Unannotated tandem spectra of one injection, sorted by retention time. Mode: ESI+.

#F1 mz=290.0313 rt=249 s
mz: 273.064, int: 100 / mz: 288.087, int: 82 / mz: 290.028, int: 39 / mz: 274.065, int: 17 / mz: 184.039, int: 15 / mz: 288.037, int: 12 / mz: 230.046, int: 12 / mz: 270.025, int: 10 / mz: 275.075, int: 9 / mz: 251.063, int: 8 / mz: 245.066, int: 6 / mz: 229.088, int: 5 / mz: 281.878, int: 5 / mz: 288.003, int: 5

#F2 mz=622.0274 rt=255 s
mz: 622.031, int: 100 / mz: 337.108, int: 13 / mz: 396.025, int: 11 / mz: 285.957, int: 9 / mz: 246.910, int: 9 / mz: 365.774, int: 8 / mz: 441.247, int: 8 / mz: 437.255, int: 7 / mz: 493.528, int: 7 / mz: 323.120, int: 7 / mz: 324.211, int: 6 / mz: 540.023, int: 6 / mz: 365.022, int: 6 / mz: 289.938, int: 6

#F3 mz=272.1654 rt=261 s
mz: 188.072, int: 100 / mz: 257.069, int: 93 / mz: 272.163, int: 60 / mz: 203.097, int: 29 / mz: 214.053, int: 23 / mz: 258.069, int: 14 / mz: 189.077, int: 9 / mz: 243.047, int: 7 / mz: 160.074, int: 7 / mz: 188.028, int: 6 / mz: 183.070, int: 6 / mz: 202.087, int: 6 / mz: 168.036, int: 6 / mz: 243.272, int: 6

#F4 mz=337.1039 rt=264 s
mz: 337.104, int: 100 / mz: 159.114, int: 11 / mz: 308.894, int: 5 / mz: 122.098, int: 5 / mz: 233.061, int: 4 / mz: 244.097, int: 4 / mz: 292.116, int: 4 / mz: 215.087, int: 4 / mz: 144.051, int: 4 / mz: 173.138, int: 4 / mz: 81.033, int: 4 / mz: 266.086, int: 4 / mz: 163.043, int: 4 / mz: 165.042, int: 4

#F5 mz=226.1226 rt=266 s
mz: 226.120, int: 100 / mz: 168.083, int: 51 / mz: 169.090, int: 32 / mz: 175.041, int: 23 / mz: 183.102, int: 19 / mz: 128.065, int: 18 / mz: 155.073, int: 17 / mz: 214.064, int: 17 / mz: 182.095, int: 15 / mz: 186.067, int: 15 / mz: 141.071, int: 13 / mz: 202.089, int: 13 / mz: 172.075, int: 13 / mz: 204.977, int: 13

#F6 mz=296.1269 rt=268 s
mz: 296.130, int: 100 / mz: 282.104, int: 25 / mz: 232.047, int: 19 / mz: 161.048, int: 17 / mz: 197.106, int: 16 / mz: 270.925, int: 15 / mz: 165.085, int: 14 / mz: 176.044, int: 14 / mz: 198.123, int: 13 / mz: 291.101, int: 13 / mz: 214.016, int: 12 / mz: 219.146, int: 12 / mz: 235.127, int: 12 / mz: 139.114, int: 12

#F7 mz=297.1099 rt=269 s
mz: 297.111, int: 100 / mz: 147.079, int: 7 / mz: 277.062, int: 6 / mz: 159.986, int: 6 / mz: 95.089, int: 5 / mz: 290.908, int: 5 / mz: 107.052, int: 5 / mz: 217.005, int: 4 / mz: 277.200, int: 4 / mz: 187.069, int: 4 / mz: 194.054, int: 4 / mz: 282.088, int: 4 / mz: 143.101, int: 4 / mz: 208.078, int: 4

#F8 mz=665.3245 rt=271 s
mz: 243.098, int: 100 / mz: 364.151, int: 51 / mz: 365.156, int: 13 / mz: 324.168, int: 6 / mz: 325.156, int: 4 / mz: 105.035, int: 4 / mz: 149.167, int: 4 / mz: 366.156, int: 4 / mz: 244.101, int: 3 / mz: 365.123, int: 3 / mz: 128.069, int: 3 / mz: 423.153, int: 3 / mz: 324.136, int: 3 / mz: 239.095, int: 3

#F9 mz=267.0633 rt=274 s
mz: 267.061, int: 100 / mz: 134.060, int: 11 / mz: 97.030, int: 10 / mz: 138.084, int: 9 / mz: 148.075, int: 8 / mz: 256.927, int: 8 / mz: 134.098, int: 8 / mz: 181.098, int: 8 / mz: 205.190, int: 7 / mz: 80.945, int: 7 / mz: 121.067, int: 7 / mz: 121.052, int: 4

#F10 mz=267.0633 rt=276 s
mz: 267.065, int: 100 / mz: 210.053, int: 10 / mz: 136.039, int: 10 / mz: 250.101, int: 9 / mz: 181.087, int: 8 / mz: 209.123, int: 7 / mz: 115.078, int: 7 / mz: 135.078, int: 7 / mz: 204.032, int: 6 / mz: 235.135, int: 6 / mz: 141.074, int: 6 / mz: 211.108, int: 5

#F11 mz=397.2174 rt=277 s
mz: 303.137, int: 100 / mz: 397.216, int: 21 / mz: 173.097, int: 19 / mz: 265.160, int: 19 / mz: 304.143, int: 16 / mz: 199.116, int: 11 / mz: 145.064, int: 10 / mz: 197.096, int: 10 / mz: 158.073, int: 8 / mz: 155.085, int: 7 / mz: 237.129, int: 6 / mz: 145.100, int: 6 / mz: 223.115, int: 5 / mz: 205.104, int: 4

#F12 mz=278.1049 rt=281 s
mz: 166.050, int: 100 / mz: 113.060, int: 59 / mz: 278.104, int: 21 / mz: 121.027, int: 15 / mz: 167.055, int: 14 / mz: 85.064, int: 8 / mz: 147.051, int: 7 / mz: 195.015, int: 7 / mz: 233.134, int: 7 / mz: 273.092, int: 7 / mz: 219.072, int: 6 / mz: 133.028, int: 6 / mz: 206.103, int: 6 / mz: 181.965, int: 6

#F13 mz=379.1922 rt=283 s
mz: 159.009, int: 100 / mz: 379.193, int: 20 / mz: 95.011, int: 11 / mz: 161.011, int: 3 / mz: 160.009, int: 3 / mz: 229.091, int: 2

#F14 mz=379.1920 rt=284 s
mz: 159.009, int: 100 / mz: 379.191, int: 27 / mz: 95.011, int: 14 / mz: 160.011, int: 7 / mz: 161.004, int: 5 / mz: 163.145, int: 2

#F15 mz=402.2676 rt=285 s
mz: 137.025, int: 100 / mz: 163.150, int: 20 / mz: 203.182, int: 17 / mz: 138.033, int: 15 / mz: 342.260, int: 15 / mz: 119.015, int: 15 / mz: 336.101, int: 13 / mz: 283.091, int: 11 / mz: 107.085, int: 11 / mz: 221.191, int: 10 / mz: 175.147, int: 9 / mz: 205.080, int: 9 / mz: 333.120, int: 9 / mz: 148.121, int: 8

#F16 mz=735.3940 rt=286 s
mz: 159.008, int: 100 / mz: 379.192, int: 63 / mz: 160.014, int: 21 / mz: 154.060, int: 19 / mz: 187.084, int: 18 / mz: 409.042, int: 17 / mz: 446.226, int: 16 / mz: 380.191, int: 15 / mz: 723.202, int: 15 / mz: 726.043, int: 14 / mz: 566.285, int: 14 / mz: 536.945, int: 13 / mz: 275.134, int: 13 / mz: 292.349, int: 13

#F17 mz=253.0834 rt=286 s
mz: 253.086, int: 100 / mz: 212.982, int: 15 / mz: 168.090, int: 14 / mz: 166.028, int: 13 / mz: 201.004, int: 11 / mz: 229.085, int: 10 / mz: 105.031, int: 7

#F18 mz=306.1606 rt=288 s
mz: 306.162, int: 100 / mz: 134.060, int: 92 / mz: 247.120, int: 28 / mz: 275.122, int: 25 / mz: 130.068, int: 18 / mz: 282.097, int: 16 / mz: 259.097, int: 14 / mz: 177.102, int: 14 / mz: 175.081, int: 12 / mz: 113.063, int: 11 / mz: 189.107, int: 11 / mz: 302.093, int: 10 / mz: 288.146, int: 9 / mz: 275.081, int: 7

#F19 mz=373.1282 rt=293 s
mz: 373.131, int: 100 / mz: 343.082, int: 14 / mz: 312.102, int: 12 / mz: 357.093, int: 11 / mz: 358.105, int: 7 / mz: 296.066, int: 6 / mz: 329.103, int: 5 / mz: 341.104, int: 5 / mz: 344.097, int: 5 / mz: 327.158, int: 5 / mz: 365.089, int: 4 / mz: 295.064, int: 4 / mz: 230.027, int: 4 / mz: 300.080, int: 4

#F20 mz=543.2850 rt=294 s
mz: 543.287, int: 100 / mz: 260.128, int: 92 / mz: 196.113, int: 65 / mz: 181.088, int: 64 / mz: 188.072, int: 33 / mz: 238.163, int: 24 / mz: 266.155, int: 23 / mz: 541.227, int: 20 / mz: 180.082, int: 19 / mz: 498.497, int: 17 / mz: 261.133, int: 16 / mz: 242.119, int: 13 / mz: 182.092, int: 11 / mz: 197.114, int: 10

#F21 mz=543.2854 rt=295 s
mz: 543.286, int: 100 / mz: 196.114, int: 60 / mz: 260.130, int: 59 / mz: 181.088, int: 31 / mz: 507.517, int: 17 / mz: 541.219, int: 14 / mz: 498.489, int: 14 / mz: 242.121, int: 12 / mz: 541.273, int: 11 / mz: 282.082, int: 9 / mz: 197.115, int: 9 / mz: 238.163, int: 9 / mz: 505.359, int: 9 / mz: 509.998, int: 9

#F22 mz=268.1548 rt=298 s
mz: 257.069, int: 100 / mz: 186.055, int: 40 / mz: 214.051, int: 33 / mz: 229.074, int: 23 / mz: 233.112, int: 18 / mz: 234.125, int: 13 / mz: 256.062, int: 11 / mz: 145.098, int: 10 / mz: 160.044, int: 8 / mz: 210.919, int: 8 / mz: 226.071, int: 8 / mz: 228.062, int: 8 / mz: 142.958, int: 7 / mz: 167.076, int: 7

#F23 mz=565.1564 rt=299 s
mz: 294.073, int: 100 / mz: 295.080, int: 18 / mz: 272.094, int: 14 / mz: 337.103, int: 9 / mz: 261.179, int: 5 / mz: 521.198, int: 5 / mz: 543.130, int: 5 / mz: 232.907, int: 4 / mz: 129.059, int: 4 / mz: 167.073, int: 4 / mz: 346.062, int: 4 / mz: 346.833, int: 4 / mz: 503.188, int: 4 / mz: 397.021, int: 3

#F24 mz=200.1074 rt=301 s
mz: 200.106, int: 100 / mz: 158.005, int: 18 / mz: 125.010, int: 15 / mz: 128.951, int: 14 / mz: 145.107, int: 13 / mz: 197.203, int: 12 / mz: 193.006, int: 11 / mz: 145.930, int: 11 / mz: 114.969, int: 9 / mz: 157.062, int: 9 / mz: 176.019, int: 9 / mz: 136.989, int: 9 / mz: 158.065, int: 9 / mz: 112.026, int: 7

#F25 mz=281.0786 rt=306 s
mz: 281.075, int: 100 / mz: 150.091, int: 45 / mz: 205.048, int: 44 / mz: 191.033, int: 32 / mz: 161.134, int: 27 / mz: 199.112, int: 27 / mz: 144.003, int: 26 / mz: 257.111, int: 24 / mz: 145.070, int: 23 / mz: 139.150, int: 22 / mz: 147.041, int: 21 / mz: 236.083, int: 21 / mz: 135.042, int: 20 / mz: 258.935, int: 20

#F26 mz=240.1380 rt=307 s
mz: 240.140, int: 100 / mz: 105.069, int: 33 / mz: 105.032, int: 18 / mz: 203.180, int: 13 / mz: 214.065, int: 11 / mz: 143.941, int: 10 / mz: 200.082, int: 10 / mz: 198.220, int: 8 / mz: 98.973, int: 7 / mz: 135.119, int: 7 / mz: 216.028, int: 6 / mz: 159.065, int: 5

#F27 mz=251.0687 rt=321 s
mz: 251.070, int: 100 / mz: 158.998, int: 3 / mz: 233.078, int: 2 / mz: 249.107, int: 2 / mz: 247.029, int: 2

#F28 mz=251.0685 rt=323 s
mz: 251.069, int: 100 / mz: 233.101, int: 1

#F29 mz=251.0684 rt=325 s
mz: 251.068, int: 100 / mz: 134.058, int: 1

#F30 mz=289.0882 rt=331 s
mz: 266.070, int: 100 / mz: 275.078, int: 95 / mz: 229.087, int: 69 / mz: 251.067, int: 38 / mz: 257.064, int: 27 / mz: 269.076, int: 13 / mz: 175.038, int: 11 / mz: 266.784, int: 9 / mz: 273.063, int: 8 / mz: 285.047, int: 7 / mz: 287.071, int: 6 / mz: 229.037, int: 5 / mz: 155.087, int: 5 / mz: 211.080, int: 5

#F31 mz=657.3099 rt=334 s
mz: 657.310, int: 100 / mz: 413.178, int: 17 / mz: 453.208, int: 11 / mz: 245.138, int: 3 / mz: 187.094, int: 3 / mz: 414.187, int: 3 / mz: 619.327, int: 2 / mz: 227.090, int: 2 / mz: 111.046, int: 2 / mz: 267.118, int: 2 / mz: 229.077, int: 1 / mz: 356.119, int: 1 / mz: 169.075, int: 1 / mz: 423.793, int: 1

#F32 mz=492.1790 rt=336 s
mz: 264.099, int: 100 / mz: 282.112, int: 23 / mz: 251.069, int: 14 / mz: 265.101, int: 13 / mz: 269.078, int: 6 / mz: 245.073, int: 2 / mz: 490.229, int: 2

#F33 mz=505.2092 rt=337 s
mz: 264.099, int: 100 / mz: 282.111, int: 24 / mz: 265.104, int: 16 / mz: 259.102, int: 6 / mz: 251.070, int: 6 / mz: 272.062, int: 5 / mz: 503.190, int: 5 / mz: 281.084, int: 5 / mz: 382.140, int: 4 / mz: 305.128, int: 4 / mz: 231.103, int: 4 / mz: 467.317, int: 3 / mz: 503.338, int: 3 / mz: 505.211, int: 3

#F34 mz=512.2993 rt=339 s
mz: 512.302, int: 100 / mz: 281.077, int: 8 / mz: 251.069, int: 5 / mz: 205.098, int: 4 / mz: 359.236, int: 4 / mz: 218.109, int: 3 / mz: 171.117, int: 3 / mz: 105.032, int: 3 / mz: 184.061, int: 2 / mz: 247.147, int: 2 / mz: 282.082, int: 2 / mz: 237.171, int: 2 / mz: 338.096, int: 2 / mz: 236.237, int: 2

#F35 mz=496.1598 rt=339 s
mz: 496.159, int: 100 / mz: 286.070, int: 77 / mz: 258.078, int: 52 / mz: 287.075, int: 11 / mz: 259.083, int: 9 / mz: 288.081, int: 8 / mz: 478.153, int: 6 / mz: 215.056, int: 6 / mz: 178.110, int: 3 / mz: 479.153, int: 3 / mz: 187.059, int: 3 / mz: 354.140, int: 3 / mz: 243.058, int: 3 / mz: 419.902, int: 2

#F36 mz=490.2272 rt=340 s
mz: 490.226, int: 100 / mz: 259.099, int: 54 / mz: 445.236, int: 47 / mz: 401.248, int: 33 / mz: 373.176, int: 27 / mz: 402.246, int: 24 / mz: 119.085, int: 18 / mz: 261.179, int: 18 / mz: 446.239, int: 17 / mz: 272.032, int: 13 / mz: 369.253, int: 11 / mz: 185.114, int: 11 / mz: 327.227, int: 11 / mz: 418.187, int: 11

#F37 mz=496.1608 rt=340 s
mz: 496.160, int: 100 / mz: 286.071, int: 69 / mz: 258.076, int: 58 / mz: 287.077, int: 9 / mz: 243.055, int: 7 / mz: 284.094, int: 7 / mz: 288.083, int: 7 / mz: 259.077, int: 7 / mz: 266.034, int: 5 / mz: 287.355, int: 5 / mz: 272.043, int: 4 / mz: 445.180, int: 4 / mz: 446.188, int: 4 / mz: 269.155, int: 4

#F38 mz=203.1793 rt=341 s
mz: 203.177, int: 100 / mz: 147.115, int: 23 / mz: 107.088, int: 15 / mz: 95.089, int: 13 / mz: 93.068, int: 12 / mz: 161.132, int: 12 / mz: 81.068, int: 11 / mz: 133.099, int: 9 / mz: 197.125, int: 9 / mz: 138.036, int: 8 / mz: 172.029, int: 7 / mz: 193.060, int: 7 / mz: 182.067, int: 6 / mz: 109.094, int: 6

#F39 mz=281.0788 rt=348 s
mz: 281.079, int: 100 / mz: 181.091, int: 2

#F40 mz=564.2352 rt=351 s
mz: 306.147, int: 100 / mz: 196.112, int: 64 / mz: 181.089, int: 44 / mz: 266.154, int: 40 / mz: 281.079, int: 36 / mz: 307.150, int: 31 / mz: 284.163, int: 23 / mz: 259.097, int: 11 / mz: 197.115, int: 10 / mz: 224.108, int: 9 / mz: 299.089, int: 8 / mz: 282.079, int: 8 / mz: 180.081, int: 7 / mz: 238.156, int: 7

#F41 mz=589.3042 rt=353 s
mz: 306.147, int: 100 / mz: 362.100, int: 61 / mz: 308.164, int: 55 / mz: 251.067, int: 30 / mz: 307.142, int: 16 / mz: 340.121, int: 16 / mz: 268.171, int: 15 / mz: 288.087, int: 12 / mz: 269.074, int: 10 / mz: 358.137, int: 10 / mz: 561.599, int: 10 / mz: 376.037, int: 10 / mz: 569.161, int: 10 / mz: 313.043, int: 10

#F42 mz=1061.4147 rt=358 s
mz: 369.130, int: 100 / mz: 715.270, int: 27 / mz: 370.137, int: 25 / mz: 716.278, int: 11 / mz: 371.138, int: 7 / mz: 717.279, int: 4 / mz: 716.215, int: 2 / mz: 962.328, int: 2

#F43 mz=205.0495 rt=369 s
mz: 205.050, int: 100 / mz: 120.079, int: 18 / mz: 177.053, int: 18 / mz: 149.062, int: 7 / mz: 178.057, int: 5 / mz: 162.031, int: 4 / mz: 85.066, int: 3 / mz: 131.049, int: 3 / mz: 121.067, int: 3 / mz: 151.100, int: 2 / mz: 178.009, int: 2 / mz: 95.048, int: 2 / mz: 121.026, int: 2 / mz: 125.947, int: 2

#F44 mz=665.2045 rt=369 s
mz: 536.161, int: 100 / mz: 416.121, int: 64 / mz: 536.663, int: 63 / mz: 296.080, int: 42 / mz: 425.129, int: 29 / mz: 537.165, int: 27 / mz: 259.095, int: 20 / mz: 287.078, int: 18 / mz: 243.064, int: 17 / mz: 410.128, int: 15 / mz: 305.087, int: 13 / mz: 337.138, int: 13 / mz: 333.066, int: 11 / mz: 407.115, int: 10

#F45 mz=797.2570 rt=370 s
mz: 281.079, int: 100 / mz: 539.165, int: 24 / mz: 299.089, int: 19 / mz: 282.082, int: 11 / mz: 540.169, int: 4 / mz: 300.092, int: 4

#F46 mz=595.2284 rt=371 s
mz: 337.140, int: 100 / mz: 337.110, int: 49 / mz: 338.144, int: 16 / mz: 338.109, int: 11 / mz: 339.122, int: 3 / mz: 338.053, int: 3 / mz: 265.214, int: 2 / mz: 339.144, int: 2 / mz: 297.996, int: 2 / mz: 463.174, int: 2

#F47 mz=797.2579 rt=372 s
mz: 281.080, int: 100 / mz: 299.091, int: 46 / mz: 539.168, int: 24 / mz: 282.078, int: 11 / mz: 540.157, int: 10 / mz: 270.075, int: 8 / mz: 300.089, int: 6 / mz: 541.171, int: 5 / mz: 326.140, int: 5 / mz: 328.148, int: 4 / mz: 505.215, int: 4 / mz: 566.242, int: 3 / mz: 259.097, int: 3 / mz: 574.118, int: 3

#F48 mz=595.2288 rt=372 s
mz: 337.106, int: 100 / mz: 337.145, int: 60 / mz: 338.104, int: 23 / mz: 335.249, int: 7 / mz: 335.120, int: 6 / mz: 336.133, int: 6 / mz: 187.043, int: 5 / mz: 259.098, int: 5 / mz: 341.285, int: 5 / mz: 321.036, int: 4 / mz: 183.083, int: 4 / mz: 337.413, int: 4 / mz: 525.867, int: 4 / mz: 349.047, int: 4

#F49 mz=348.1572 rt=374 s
mz: 348.161, int: 100 / mz: 105.033, int: 14 / mz: 309.066, int: 8 / mz: 246.089, int: 5 / mz: 167.012, int: 5 / mz: 125.060, int: 5 / mz: 133.033, int: 5 / mz: 262.067, int: 5 / mz: 163.076, int: 4 / mz: 219.045, int: 4 / mz: 346.212, int: 4 / mz: 278.893, int: 4 / mz: 307.082, int: 4 / mz: 271.136, int: 4

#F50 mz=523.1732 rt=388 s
mz: 281.080, int: 100 / mz: 265.084, int: 34 / mz: 299.091, int: 29 / mz: 282.085, int: 12 / mz: 243.107, int: 7 / mz: 520.205, int: 7 / mz: 283.100, int: 4 / mz: 266.087, int: 4 / mz: 300.093, int: 4 / mz: 299.051, int: 3 / mz: 240.077, int: 3 / mz: 504.663, int: 3 / mz: 289.090, int: 3 / mz: 301.066, int: 3

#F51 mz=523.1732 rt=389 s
mz: 281.081, int: 100 / mz: 265.082, int: 69 / mz: 299.090, int: 35 / mz: 267.097, int: 14 / mz: 300.088, int: 13 / mz: 282.092, int: 12 / mz: 283.095, int: 10 / mz: 266.084, int: 8 / mz: 520.204, int: 8 / mz: 508.198, int: 7 / mz: 236.147, int: 7 / mz: 373.660, int: 7 / mz: 181.089, int: 7 / mz: 243.107, int: 6

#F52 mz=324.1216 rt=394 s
mz: 324.124, int: 100 / mz: 294.076, int: 55 / mz: 295.080, int: 8 / mz: 309.099, int: 6 / mz: 268.061, int: 6 / mz: 281.073, int: 4 / mz: 292.095, int: 3 / mz: 269.066, int: 3 / mz: 308.089, int: 2 / mz: 296.092, int: 2 / mz: 291.088, int: 2 / mz: 225.038, int: 2 / mz: 321.114, int: 2 / mz: 285.111, int: 1

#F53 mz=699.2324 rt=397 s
mz: 376.115, int: 100 / mz: 346.104, int: 65 / mz: 324.125, int: 26 / mz: 377.119, int: 21 / mz: 347.109, int: 19 / mz: 354.133, int: 17 / mz: 294.079, int: 4 / mz: 382.170, int: 4 / mz: 387.133, int: 4 / mz: 671.161, int: 3 / mz: 376.012, int: 3 / mz: 378.127, int: 3 / mz: 417.145, int: 3 / mz: 671.098, int: 3

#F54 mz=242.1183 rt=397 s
mz: 220.064, int: 100 / mz: 229.070, int: 67 / mz: 189.055, int: 64 / mz: 242.115, int: 61 / mz: 121.063, int: 46 / mz: 131.046, int: 44 / mz: 224.972, int: 38 / mz: 105.031, int: 38 / mz: 106.035, int: 32 / mz: 187.040, int: 32 / mz: 177.052, int: 29 / mz: 168.059, int: 26 / mz: 232.072, int: 22 / mz: 122.057, int: 20

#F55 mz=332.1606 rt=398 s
mz: 332.165, int: 100 / mz: 149.059, int: 87 / mz: 296.295, int: 18 / mz: 175.049, int: 15 / mz: 150.064, int: 14 / mz: 229.087, int: 11 / mz: 263.096, int: 10 / mz: 105.037, int: 9 / mz: 187.049, int: 9 / mz: 199.077, int: 9 / mz: 289.091, int: 9 / mz: 268.295, int: 8 / mz: 285.078, int: 7 / mz: 314.303, int: 7

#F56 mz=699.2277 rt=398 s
mz: 376.118, int: 100 / mz: 346.107, int: 84 / mz: 324.121, int: 57 / mz: 377.121, int: 38 / mz: 347.110, int: 22 / mz: 365.130, int: 13 / mz: 378.118, int: 11 / mz: 416.098, int: 9 / mz: 325.124, int: 9 / mz: 361.237, int: 9 / mz: 417.150, int: 7 / mz: 326.143, int: 7 / mz: 347.072, int: 7 / mz: 655.079, int: 7

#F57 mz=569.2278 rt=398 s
mz: 569.228, int: 100 / mz: 288.085, int: 74 / mz: 286.073, int: 55 / mz: 266.154, int: 50 / mz: 258.075, int: 29 / mz: 287.078, int: 28 / mz: 273.066, int: 21 / mz: 267.157, int: 21 / mz: 268.170, int: 21 / mz: 324.120, int: 20 / mz: 551.223, int: 19 / mz: 368.125, int: 17 / mz: 289.089, int: 16 / mz: 566.228, int: 14

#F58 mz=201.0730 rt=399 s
mz: 178.055, int: 100 / mz: 187.065, int: 31 / mz: 184.828, int: 13 / mz: 159.967, int: 9 / mz: 169.043, int: 9 / mz: 171.058, int: 8 / mz: 179.055, int: 8 / mz: 192.224, int: 8 / mz: 124.964, int: 7 / mz: 176.039, int: 6 / mz: 107.051, int: 6 / mz: 128.059, int: 6 / mz: 115.056, int: 5 / mz: 176.970, int: 5

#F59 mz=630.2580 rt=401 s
mz: 395.151, int: 100 / mz: 508.204, int: 88 / mz: 291.107, int: 58 / mz: 508.701, int: 57 / mz: 282.105, int: 26 / mz: 404.157, int: 20 / mz: 395.656, int: 18 / mz: 245.119, int: 16 / mz: 509.204, int: 14 / mz: 397.151, int: 9 / mz: 396.160, int: 9 / mz: 244.106, int: 9 / mz: 396.659, int: 9 / mz: 404.659, int: 8

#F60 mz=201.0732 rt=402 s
mz: 177.049, int: 100 / mz: 185.095, int: 54 / mz: 191.049, int: 54 / mz: 176.977, int: 49 / mz: 146.065, int: 47 / mz: 146.962, int: 42 / mz: 177.957, int: 42 / mz: 185.059, int: 42 / mz: 159.118, int: 41 / mz: 178.056, int: 41 / mz: 181.986, int: 39 / mz: 164.044, int: 36 / mz: 102.094, int: 32 / mz: 116.106, int: 32

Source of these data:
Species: Citrus sinensis
Instrument: maXis 4G
Preparation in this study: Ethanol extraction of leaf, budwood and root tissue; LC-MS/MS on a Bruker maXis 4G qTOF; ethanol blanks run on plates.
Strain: Valencia scion
Health: Sick
Extract: ethanol
Disease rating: 4
Material: Roots
Setting: orchard grove
Genotype: rootstock Swingle
Project: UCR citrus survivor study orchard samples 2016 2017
